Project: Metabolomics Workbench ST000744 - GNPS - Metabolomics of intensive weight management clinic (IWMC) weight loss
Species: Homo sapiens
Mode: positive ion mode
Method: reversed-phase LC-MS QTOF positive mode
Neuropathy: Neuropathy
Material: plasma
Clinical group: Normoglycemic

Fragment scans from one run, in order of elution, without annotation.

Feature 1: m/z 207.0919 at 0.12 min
mass/charge  INTENSITY
59.0615      85
64.9798      115
120.0739     35
148.1090     231
149.0165     19
151.0237     330
165.9541     51
165.9664     20
189.0876     87
189.1178     130
190.1186     22
207.0942     1000

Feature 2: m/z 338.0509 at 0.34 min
mass/charge  INTENSITY
71.0385      177
73.0342      40
88.0646      169
90.0617      36
105.0904     46
124.0402     34
141.0682     45
177.0428     949
179.0399     1000
194.0713     41
196.0654     33
230.0479     63
232.0436     107
283.0502     56
285.0475     240
302.0307     34
336.0522     42
338.0534     75

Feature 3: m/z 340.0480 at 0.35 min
mass/charge  INTENSITY
71.0391      128
73.0350      56
88.0639      108
90.0613      55
105.0908     37
107.0867     22
124.0396     22
143.0622     25
177.0432     370
179.0403     1000
181.0374     343
196.0662     54
198.0621     26
232.0424     73
234.0431     55
285.0462     110
287.0441     175
323.1521     23
338.0468     36
340.0463     74

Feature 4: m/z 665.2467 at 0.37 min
mass/charge  INTENSITY
112.8954     104
114.8921     41
268.8304     54
270.8278     43
276.8994     38
278.8991     34
292.8739     69
294.8734     43
315.0991     61
315.1332     95
333.1070     63
443.1498     75
461.1523     30
484.7235     43
500.8610     37
529.2093     119
587.2100     63
605.2392     58
627.2250     65
629.2301     110
647.2349     149
665.2556     1000

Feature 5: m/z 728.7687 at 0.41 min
mass/charge  INTENSITY
112.8958     52
136.9404     58
234.9167     88
270.8258     87
292.8765     251
294.8739     213
307.0156     75
308.8477     67
316.9214     95
332.8951     49
334.8923     68
450.8077     173
466.7849     89
472.8616     63
532.6376     53
532.8132     176
548.7912     237
564.7606     65
564.9231     58
630.7893     314
668.9271     50
728.7642     1000

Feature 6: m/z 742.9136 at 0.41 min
mass/charge  INTENSITY
136.9404     303
218.9417     388
234.9182     233
268.8317     207
292.8754     731
300.9455     795
307.0139     451
308.8510     253
316.9178     642
332.8915     185
382.9514     176
398.9243     324
448.8068     315
464.7880     344
464.9501     790
480.9278     786
546.7874     551
562.7651     461
562.9280     1000
578.9048     566
644.7649     496
644.9297     783

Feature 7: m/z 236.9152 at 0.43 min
mass/charge  INTENSITY
136.9400     586
138.9382     1000
236.9143     458

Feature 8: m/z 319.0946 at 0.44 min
mass/charge  INTENSITY
94.9298      25
122.9247     18
136.9401     394
138.9386     633
218.9438     176
220.9057     31
220.9418     378
234.9183     32
236.9151     202
274.9069     30
319.0981     1000

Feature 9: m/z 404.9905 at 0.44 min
mass/charge  INTENSITY
105.0695     25
307.0139     1000
388.1843     170
404.9921     241

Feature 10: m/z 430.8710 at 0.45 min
mass/charge  INTENSITY
136.9404     755
234.9176     1000
332.8951     997
333.0622     23
370.9986     44
430.8699     277

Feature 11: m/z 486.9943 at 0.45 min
mass/charge  INTENSITY
264.9889     26
291.0410     41
307.0148     1000
389.0211     163
389.1436     44
404.9888     65
486.9970     593

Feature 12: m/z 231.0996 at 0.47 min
mass/charge  INTENSITY
114.8920     23
115.0531     55
128.0503     30
128.0644     20
129.0681     32
141.0693     85
142.0860     23
152.0632     93
153.0698     154
154.0783     94
155.0855     35
158.0736     51
167.0980     26
169.0676     76
170.0727     297
185.0959     1000
196.1295     45
213.1495     27
214.1067     87
214.1392     45
231.1032     611

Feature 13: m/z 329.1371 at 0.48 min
mass/charge  INTENSITY
98.9824      49
111.0783     18
112.8951     45
114.8943     29
121.0018     56
136.9401     29
174.9906     21
176.9888     18
213.0530     20
231.0951     35
242.9564     23
247.0031     27
247.0525     172
251.0023     20
253.0095     18
255.1145     57
270.1774     15
276.2017     15
285.0060     106
294.2225     31
297.1181     73
329.1340     1000

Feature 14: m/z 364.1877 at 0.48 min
mass/charge  INTENSITY
94.9379      10
112.8941     26
114.8910     28
138.9413     13
141.0558     12
197.0359     17
219.2061     15
222.9868     11
259.0291     16
266.1415     14
277.9052     12
282.1187     13
303.0274     17
304.1412     13
305.1734     43
311.1874     39
329.1976     14
329.2834     18
346.2099     18
347.0074     23
347.0242     127
364.1891     1000

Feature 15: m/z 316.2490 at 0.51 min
mass/charge  INTENSITY
60.0836      12
85.0294      140
135.0804     16
136.9397     340
144.0997     10
155.1420     21
160.9024     12
176.8733     10
196.9538     10
218.9426     174
234.9155     84
244.1132     12
256.9700     9
257.1761     66
257.2446     12
263.1976     12
281.1683     10
281.2144     23
299.1454     19
299.1799     20
299.2205     13
316.2477     1000

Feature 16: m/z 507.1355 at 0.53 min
mass/charge  INTENSITY
409.1628     40
425.1370     1000
507.1368     102

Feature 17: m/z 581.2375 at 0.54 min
mass/charge  INTENSITY
167.1531     22
218.9423     15
225.1006     17
241.0968     69
253.0963     78
283.1073     383
295.1080     194
297.1255     51
303.1028     46
303.1322     15
316.9077     19
425.1295     63
425.1496     32
453.1734     51
463.2188     49
477.1669     25
507.2018     29
508.2099     19
522.2084     20
537.2464     86
563.2136     56
581.2365     1000

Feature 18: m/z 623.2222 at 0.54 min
mass/charge  INTENSITY
219.1762     52
220.1752     29
325.0956     108
337.0925     49
345.1280     6
387.1863     9
388.1804     11
409.1566     7
425.1324     63
426.1434     6
427.1340     41
437.2008     14
453.1662     26
465.0175     5
540.9407     7
563.0790     8
623.2245     1000

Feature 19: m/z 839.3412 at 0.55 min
mass/charge  INTENSITY
425.1365     492
453.1671     1000
839.3414     131

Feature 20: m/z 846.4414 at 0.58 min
mass/charge  INTENSITY
119.0855     118
135.0800     37
281.1382     88
295.1170     27
397.1999     28
415.2108     1000
432.2374     516
846.4410     229

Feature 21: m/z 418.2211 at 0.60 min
mass/charge  INTENSITY
91.0519      13
92.0573      19
108.0900     13
116.0551     25
119.0844     480
120.0878     395
121.0897     122
122.0955     24
135.0769     67
136.0845     35
137.0862     12
138.0888     20
267.1264     17
281.1045     13
383.1515     14
383.1992     41
383.2171     14
383.2632     30
400.1998     24
401.2021     76
401.3201     46
418.2216     1000

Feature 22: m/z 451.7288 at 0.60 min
mass/charge  INTENSITY
161.1310     133
351.0330     49
354.0758     246
354.0847     99
391.9793     156
398.3074     105
399.2883     105
415.3189     107
416.3187     1000
417.3233     268
417.3493     107
433.3491     218
434.3340     721

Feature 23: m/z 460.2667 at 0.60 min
mass/charge  INTENSITY
74.0985      8
119.0852     184
129.0535     6
135.0803     38
147.0629     5
277.0991     6
281.1391     19
309.1267     12
407.3170     7
415.2150     210
443.2072     180
460.2692     1000

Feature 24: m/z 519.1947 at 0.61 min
mass/charge  INTENSITY
437.1951     1000
453.1662     42
459.1844     37
519.1940     156

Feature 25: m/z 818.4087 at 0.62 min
mass/charge  INTENSITY
119.0844     93
135.0791     26
281.1366     49
387.1801     264
404.2075     175
415.2122     1000
432.2394     529
818.4133     375

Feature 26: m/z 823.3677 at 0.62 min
mass/charge  INTENSITY
409.1624     259
437.1939     1000
453.1674     73
823.3740     443

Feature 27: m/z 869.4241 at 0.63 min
mass/charge  INTENSITY
453.1670     585
454.1710     770
455.1680     1000

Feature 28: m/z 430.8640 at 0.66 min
mass/charge  INTENSITY
97.0654      21
105.0697     32
119.0868     84
120.0890     30
129.0567     37
133.0644     1000
135.0808     37
151.0769     56
177.1275     29
253.1940     22
269.1922     35
279.1259     215
280.1326     50
297.1339     859
367.3057     37
377.2884     56
395.2952     251
396.1799     24
413.1998     53
413.3036     165
414.1988     135
415.2088     101

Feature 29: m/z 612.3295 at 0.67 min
mass/charge  INTENSITY
91.0545      36
181.1036     27
198.1277     877
198.1569     42
222.9664     43
415.2104     35
437.1964     30
438.2055     25
453.1626     53
454.1651     91
550.0743     23
551.1252     27
551.1447     40
552.1368     719
595.1584     69
612.3378     1000

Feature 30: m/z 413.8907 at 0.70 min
mass/charge  INTENSITY
107.0846     88
111.0480     72
119.0844     1000
120.0903     62
122.1056     75
133.0646     496
134.0683     517
135.0818     79
137.1013     60
263.1234     277
263.1392     282
264.1321     167
267.1121     112
279.1245     143
279.1318     314
280.1299     171
285.1310     649
379.1912     133
396.1870     136
397.2011     709
397.2255     182
397.2938     136
